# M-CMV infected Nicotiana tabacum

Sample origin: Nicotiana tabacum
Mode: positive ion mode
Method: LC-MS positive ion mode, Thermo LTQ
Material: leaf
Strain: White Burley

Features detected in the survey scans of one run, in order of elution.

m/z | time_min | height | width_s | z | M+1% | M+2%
294.1 | 3.75 | 2.0e4 | 3 | - | - | -
411.4 | 3.75 | 2.0e4 | 2 | - | - | -
485.5 | 3.75 | 1.5e4 | 7 | - | - | -
353.2 | 3.75 | 1.4e4 | 6 | - | - | -
671.0 | 3.75 | 1.4e4 | 4 | 1 | 54 | -
458.3 | 3.75 | 1.3e4 | 8 | - | - | -
546.3 | 3.76 | 2.1e4 | 3 | - | - | -
476.4 | 3.76 | 1.7e4 | 2 | - | - | -
270.2 | 3.76 | 5.0e4 | 2 | - | - | -
401.5 | 3.76 | 3.6e4 | 2 | 1 | 21 | 21
821.3 | 3.76 | 3.4e4 | 3 | - | - | -
263.2 | 3.76 | 2.0e4 | 3 | - | - | -
544.5 | 3.76 | 2.0e4 | 3 | - | - | -
347.3 | 3.76 | 1.4e4 | 7 | - | - | -
545.4 | 3.76 | 1.4e4 | 3 | - | - | -
464.3 | 3.76 | 1.3e4 | 2 | - | - | -
521.6 | 3.77 | 6.0e4 | 2 | - | - | -
176.1 | 3.77 | 3.4e4 | 4 | - | - | -
861.5 | 3.78 | 3.1e4 | 2 | - | - | -
520.6 | 3.78 | 2.2e4 | 4 | - | - | -
838.3 | 3.78 | 2.0e4 | 4 | - | - | -
503.7 | 3.78 | 1.6e4 | 8 | - | - | -
236.1 | 3.79 | 5.1e4 | 2 | - | - | -
331.3 | 3.79 | 2.3e4 | 2 | - | - | -
451.4 | 3.79 | 3.0e4 | 2 | - | - | -
362.3 | 3.79 | 2.3e4 | 3 | - | - | -
264.2 | 3.79 | 1.9e4 | 3 | - | - | -
384.3 | 3.79 | 1.4e4 | 3 | - | - | -
494.5 | 3.79 | 1.4e4 | 3 | - | - | -
363.2 | 3.79 | 1.4e4 | 3 | - | - | -
492.4 | 3.80 | 3.7e4 | 2 | - | - | -
296.0 | 3.80 | 3.7e4 | 5 | - | - | -
493.4 | 3.80 | 2.5e4 | 3 | - | - | -
160.2 | 3.80 | 2.2e4 | 17 | - | - | -
471.3 | 3.80 | 1.9e4 | 6 | - | - | -
455.5 | 3.80 | 1.8e4 | 4 | - | - | -
225.1 | 3.81 | 4.5e4 | 3 | - | - | -
823.4 | 3.81 | 2.5e4 | 3 | - | - | -
226.1 | 3.81 | 2.4e4 | 3 | - | - | -
157.1 | 3.81 | 1.9e4 | 60 | - | - | -
